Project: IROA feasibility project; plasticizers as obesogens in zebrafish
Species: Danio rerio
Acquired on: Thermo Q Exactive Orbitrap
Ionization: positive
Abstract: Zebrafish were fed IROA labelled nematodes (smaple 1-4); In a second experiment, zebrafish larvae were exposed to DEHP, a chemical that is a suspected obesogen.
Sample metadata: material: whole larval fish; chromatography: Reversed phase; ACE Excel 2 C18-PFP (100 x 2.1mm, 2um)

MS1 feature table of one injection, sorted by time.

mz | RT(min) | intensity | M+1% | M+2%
287.088 | 8.34 | 9.5e4 | 11 | -
231.123 | 8.34 | 5.6e4 | - | -
81.014 | 8.34 | 3.7e4 | - | -
192.102 | 8.35 | 1.0e5 | - | -
137.132 | 8.35 | 1.5e5 | 10 | -
313.162 | 8.35 | 1.2e5 | 15 | -
244.128 | 8.35 | 8.0e4 | - | -
283.151 | 8.36 | 8.1e4 | - | -
99.014 | 8.36 | 9.1e4 | - | -
309.130 | 8.37 | 8.2e4 | 19 | -
213.111 | 8.37 | 4.6e4 | - | -
269.135 | 8.37 | 1.1e5 | 16 | -
83.517 | 8.38 | 7.3e4 | - | -
311.146 | 8.38 | 4.4e4 | - | -
104.532 | 8.38 | 3.6e4 | - | -
89.507 | 8.38 | 2.0e5 | - | -
82.022 | 8.38 | 1.8e5 | - | -
283.115 | 8.39 | 1.3e5 | 11 | -
265.104 | 8.39 | 1.1e5 | - | -
151.112 | 8.39 | 5.7e4 | - | -
299.089 | 8.39 | 5.6e4 | - | -
70.514 | 8.39 | 4.6e4 | - | -
88.076 | 8.39 | 1.5e5 | - | -
209.115 | 8.39 | 1.5e5 | 9 | -
235.094 | 8.39 | 9.6e4 | 15 | -
102.006 | 8.39 | 7.3e4 | - | -
73.532 | 8.39 | 7.1e4 | - | -
278.159 | 8.39 | 5.8e4 | - | -
96.526 | 8.39 | 5.4e4 | - | -
197.070 | 8.39 | 4.4e4 | - | -
318.192 | 8.39 | 4.3e4 | - | -
143.070 | 8.39 | 3.8e4 | - | -
169.122 | 8.40 | 6.0e4 | - | -
335.223 | 8.40 | 5.7e4 | 45 | -
290.159 | 8.40 | 1.2e5 | 16 | -
311.088 | 8.40 | 1.2e5 | 14 | -
169.086 | 8.41 | 1.6e5 | - | -
273.133 | 8.41 | 7.1e4 | - | -
283.151 | 8.41 | 5.5e4 | - | -
208.116 | 8.42 | 6.3e4 | - | -
187.097 | 8.42 | 5.5e4 | - | -
228.134 | 8.42 | 1.8e5 | - | -
216.133 | 8.42 | 1.3e5 | - | -
220.116 | 8.42 | 1.1e5 | 14 | -
193.973 | 8.42 | 4.1e4 | - | -
273.167 | 8.43 | 1.8e5 | 15 | -
251.184 | 8.43 | 1.4e5 | 12 | -
168.109 | 8.43 | 9.7e4 | 29 | -
102.061 | 8.43 | 7.8e4 | - | -
287.088 | 8.43 | 1.2e5 | 13 | -
180.081 | 8.43 | 4.4e4 | - | -
181.122 | 8.43 | 4.1e4 | - | -
294.191 | 8.43 | 4.0e4 | - | -
232.122 | 8.44 | 6.1e4 | 21 | -
150.127 | 8.44 | 5.1e4 | - | -
297.130 | 8.44 | 4.8e4 | - | -
199.107 | 8.44 | 4.1e4 | - | -
99.044 | 8.44 | 3.8e4 | - | -
244.128 | 8.44 | 1.1e5 | - | -
236.130 | 8.44 | 6.5e4 | - | -
236.110 | 8.44 | 6.3e4 | - | -
83.536 | 8.45 | 8.6e4 | - | -
353.156 | 8.46 | 6.2e4 | 20 | -
179.109 | 8.46 | 1.5e5 | - | -
109.101 | 8.46 | 8.6e4 | - | -
341.157 | 8.46 | 4.6e4 | - | -
207.158 | 8.46 | 8.7e4 | 12 | -
169.076 | 8.46 | 3.6e4 | - | -
90.506 | 8.47 | 8.4e4 | - | -
357.235 | 8.47 | 5.9e4 | 35 | -
130.522 | 8.48 | 4.5e4 | - | -
89.507 | 8.49 | 1.8e5 | - | -
387.198 | 8.49 | 3.6e4 | - | -
229.141 | 8.49 | 8.4e4 | - | -
172.133 | 8.49 | 5.0e4 | - | -
236.110 | 8.49 | 4.7e4 | - | -
367.172 | 8.49 | 3.6e4 | - | -
459.255 | 8.50 | 1.3e5 | 26 | -
385.219 | 8.50 | 1.2e5 | 29 | -
141.532 | 8.50 | 1.1e5 | - | -
148.039 | 8.50 | 4.5e4 | - | -
257.008 | 8.51 | 1.8e5 | - | -
130.024 | 8.51 | 1.7e5 | - | -
228.990 | 8.51 | 1.3e5 | - | -
405.081 | 8.51 | 1.3e5 | 18 | -
117.500 | 8.51 | 1.3e5 | - | -
158.526 | 8.51 | 1.1e5 | - | -
140.009 | 8.51 | 1.0e5 | - | -
272.053 | 8.51 | 8.2e4 | - | -
276.951 | 8.51 | 4.6e4 | - | -
130.016 | 8.51 | 4.4e4 | - | -
363.237 | 8.51 | 4.4e4 | - | -
313.551 | 8.51 | 3.7e4 | - | -
313.070 | 8.51 | 3.0e5 | 14 | -
305.029 | 8.51 | 2.2e5 | 9 | -
126.505 | 8.51 | 2.0e5 | - | -
505.132 | 8.51 | 1.9e5 | 21 | -
153.018 | 8.51 | 1.8e5 | - | -
190.002 | 8.51 | 1.5e5 | - | -
278.159 | 8.51 | 1.5e5 | - | -
